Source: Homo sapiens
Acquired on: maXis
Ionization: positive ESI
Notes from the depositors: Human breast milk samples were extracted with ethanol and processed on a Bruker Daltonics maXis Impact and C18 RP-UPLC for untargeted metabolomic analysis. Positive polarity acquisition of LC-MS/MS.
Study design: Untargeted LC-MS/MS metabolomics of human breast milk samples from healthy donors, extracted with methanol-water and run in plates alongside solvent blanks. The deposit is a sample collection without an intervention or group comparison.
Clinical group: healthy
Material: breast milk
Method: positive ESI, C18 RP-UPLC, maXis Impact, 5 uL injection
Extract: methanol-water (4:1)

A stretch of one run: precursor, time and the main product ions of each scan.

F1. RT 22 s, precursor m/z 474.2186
164.0641   2.6
163.0570   13.8
150.0599   2.3
145.0482   4.1
133.1041   6.0
133.0715   2.4
132.1013   100.0
132.0761   6.7
127.0375   4.3
116.0338   2.4
109.0345   2.1
97.0287   4.3
86.0966   34.1
85.0279   3.4

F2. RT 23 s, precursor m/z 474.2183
163.0591   7.0
145.0495   10.7
134.0450   2.9
133.1057   8.2
132.1421   2.1
132.1015   100.0
132.0741   2.7
127.0359   5.1
109.0276   2.1
97.0301   4.6
87.1000   4.2
86.0968   32.4

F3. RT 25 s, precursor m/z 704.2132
366.1101   6.6
365.1053   100.0
363.0977   2.5
362.0966   27.2
353.0910   3.8
325.1125   4.3
163.0599   12.6
145.0488   3.6

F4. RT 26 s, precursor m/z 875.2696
533.6562   5.0
533.1550   11.4
364.0925   2.1
363.1001   8.9
362.0969   100.0
353.0933   4.9

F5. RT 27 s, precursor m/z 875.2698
533.6583   4.0
533.1547   11.0
363.0985   7.1
362.0965   100.0
353.0924   3.5

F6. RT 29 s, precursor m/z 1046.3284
534.1600   4.4
533.6562   17.8
533.1547   38.4
365.1064   10.7
363.1009   6.5
362.0968   100.0
343.1232   4.0
325.1158   4.2
163.0600   5.4

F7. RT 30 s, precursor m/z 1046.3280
534.6628   2.1
534.1615   4.4
533.6574   14.4
533.1560   36.6
365.1037   12.4
364.0959   4.7
363.1006   6.0
362.0970   100.0
360.1485   2.5
343.1240   4.3
325.1108   4.8
163.0611   4.3

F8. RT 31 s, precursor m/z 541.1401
397.0442   61.0
379.0310   29.9
370.0815   14.1
360.0812   13.4
337.0278   26.9
295.0085   28.0
289.0032   11.7
280.0476   12.6
277.9990   10.6
277.0026   100.0
234.9922   10.8
216.9811   14.4
145.0482   11.7
127.0336   12.1

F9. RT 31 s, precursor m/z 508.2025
365.1095   10.3
362.0937   2.3
337.1030   2.3
279.0372   2.2
167.0913   9.2
166.0862   85.3
163.0639   3.2
149.0603   7.1
145.0488   6.3
138.0543   3.6
131.0485   10.2
121.0840   4.7
120.0808   100.0
107.0489   3.2

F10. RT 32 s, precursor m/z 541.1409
397.0427   57.4
379.0317   54.2
349.0219   17.2
337.0227   18.5
319.0095   15.6
300.9976   14.1
295.0099   14.8
289.0020   12.0
279.0517   9.0
279.0038   10.6
278.0019   16.8
277.0000   100.0
234.9892   9.1
216.9772   9.7

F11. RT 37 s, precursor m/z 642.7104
364.0942   5.2
363.1000   11.3
362.0978   100.0
353.0907   25.3
350.0737   2.9
344.0878   6.1
321.0468   3.3
301.0929   3.8
282.0740   3.1
281.0767   8.8
272.0635   12.2
263.0627   3.1
200.0454   4.3
191.0382   6.2

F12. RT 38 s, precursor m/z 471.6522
362.0959   54.1
353.0924   49.3
344.0855   14.8
281.0723   36.2
279.0400   23.2
272.0645   43.5
263.0609   25.3
261.0308   41.4
220.1208   17.6
219.0165   16.9
200.0407   28.2
191.0391   100.0
184.0968   18.3
182.0337   57.5

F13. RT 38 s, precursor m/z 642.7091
363.0964   5.3
362.0975   100.0
353.0921   18.8
344.0795   3.9
321.0500   5.7
301.1070   3.3
281.0709   4.4
274.0951   4.1
272.0630   20.3
263.0581   6.9
261.0254   3.1
200.0448   7.8
182.0293   3.5
145.0483   2.7

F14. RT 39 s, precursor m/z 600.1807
600.1848   12.9
540.1516   5.8
481.1393   23.4
480.1385   100.0
462.1377   5.8
432.1136   5.8
381.0903   5.7
350.0710   7.8
294.0882   7.3
279.0364   13.9
277.0762   7.4
276.0755   31.5
258.0619   9.4
201.0058   5.8

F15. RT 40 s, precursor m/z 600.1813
600.1766   17.0
481.1432   25.8
480.1369   100.0
381.0754   6.8
369.1059   7.8
365.1041   6.4
362.0958   7.5
348.0983   5.7
294.0843   14.4
279.0463   7.8
276.0744   25.5
261.0252   10.1
260.0448   6.3
258.0712   20.2

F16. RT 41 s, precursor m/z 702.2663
365.1066   22.8
363.1017   4.6
362.0972   100.0
353.0897   15.5
344.0792   3.2
343.1181   4.8
325.1126   18.3
289.0878   3.3
281.0730   16.5
272.0657   6.1
263.0676   3.3
164.0568   4.1
163.0591   30.3
145.0483   12.4

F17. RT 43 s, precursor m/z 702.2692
366.1085   6.9
365.1051   40.9
363.0999   8.8
362.0967   100.0
353.0964   13.5
344.0827   4.6
343.1245   6.7
325.1153   17.9
281.0729   10.3
272.0622   9.5
200.0427   7.8
191.0444   5.1
163.0604   40.9
145.0485   12.3

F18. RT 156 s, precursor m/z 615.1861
512.9041   2.4
504.9977   2.1
371.0736   2.3
353.0601   2.5
339.1068   2.8
338.1048   15.5
337.1049   100.0
323.0526   2.1
301.0730   13.6
300.0854   2.0

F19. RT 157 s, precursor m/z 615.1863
578.1483   2.8
478.0707   3.2
474.2959   4.0
465.3446   4.2
436.2098   3.6
418.0114   3.7
403.0367   3.1
338.1086   11.4
337.1049   100.0
318.0838   3.3
301.0726   25.9
269.0994   3.2
110.0864   3.1
107.0611   3.1

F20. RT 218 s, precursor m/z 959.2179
888.1697   2.7
858.8942   2.9
858.3953   2.7
830.8783   3.7
401.2400   3.0
385.2436   5.5
288.1807   3.5
287.1785   13.2
286.1772   100.0
211.1434   21.0
189.1219   8.6
183.1485   19.7
171.1143   3.3
144.1204   3.1

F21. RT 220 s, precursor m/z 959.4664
858.9364   8.6
858.4041   7.3
827.0616   6.6
826.6899   6.8
397.1547   7.5
288.1799   10.2
287.1833   7.5
286.1756   100.0
211.1448   32.5
189.1224   23.4
187.1463   9.4
183.1552   18.4
102.0564   7.2
86.0807   6.7

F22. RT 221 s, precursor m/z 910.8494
590.2834   5.4
385.2402   10.8
287.1768   18.3
286.1748   100.0
284.1532   7.5
261.1588   20.1
233.1666   13.2
211.1445   19.5
191.1192   5.0
189.1189   5.4
183.1489   26.9
129.1016   6.2
120.0824   6.9
102.0533   6.2

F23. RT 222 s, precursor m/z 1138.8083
1068.5099   6.4
1067.5298   6.1
1038.5336   6.3
1036.8676   9.5
949.5701   7.3
907.7552   6.8
881.9338   6.3
707.6651   8.0
484.3294   6.4
365.1098   7.2
287.1852   19.4
286.1759   100.0
195.0970   9.2
189.1221   13.4

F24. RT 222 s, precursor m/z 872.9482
428.2037   8.4
287.1756   17.3
286.1760   100.0
244.0941   19.5
240.1309   11.2
237.1425   6.0
211.1429   22.7
189.1230   10.1
185.1302   8.6
184.1536   6.6
183.1483   36.7
157.1332   65.9
129.1003   16.5
86.0969   6.1

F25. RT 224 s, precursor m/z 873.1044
809.2495   6.3
631.3518   5.9
428.2178   9.1
286.1752   100.0
244.0939   14.4
228.1772   6.6
211.1436   29.9
189.1234   9.2
183.1499   22.6
157.1335   33.2
129.0998   6.2
102.0857   6.1
86.0954   8.1
84.0811   9.7

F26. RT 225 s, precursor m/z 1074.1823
979.4604   6.2
940.7575   6.3
940.1167   5.3
846.0356   4.5
806.6955   4.4
686.4139   5.3
287.1762   18.0
286.1773   100.0
252.1293   5.9
211.1456   15.3
204.0829   4.8
189.1239   9.8
184.1496   5.9
183.1494   15.2

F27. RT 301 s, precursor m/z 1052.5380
677.3906   14.9
624.3702   14.9
453.2468   15.8
436.2569   16.5
410.2400   15.9
339.1996   23.6
323.1694   25.0
268.1638   18.7
227.1199   26.1
226.1178   100.0
211.1438   36.4
198.1217   22.0
183.1480   44.2
110.0693   15.1

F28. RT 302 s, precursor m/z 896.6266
624.3666   31.9
436.2559   24.3
367.2296   15.8
340.1653   18.9
227.1114   19.1
226.1516   25.0
226.1173   100.0
217.1326   25.8
211.1434   54.5
198.1223   26.1
183.1481   44.7
169.1335   18.2
115.0886   19.2
110.0714   24.4

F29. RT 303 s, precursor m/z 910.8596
367.2345   23.5
325.1861   19.8
323.1658   19.5
245.1269   23.9
227.1056   21.0
226.1522   20.4
226.1204   100.0
217.1334   21.3
212.1435   17.9
211.1432   75.1
198.1226   37.5
183.1475   48.1
110.0725   19.3
86.0988   24.2

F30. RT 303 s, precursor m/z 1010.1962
889.5424   22.5
598.2982   23.3
453.2438   22.4
436.2562   27.3
340.1594   20.3
323.1711   36.4
245.1319   24.0
227.1193   18.4
226.1185   100.0
217.1320   21.8
211.1443   43.0
198.1246   20.7
183.1492   50.3
169.1319   41.6
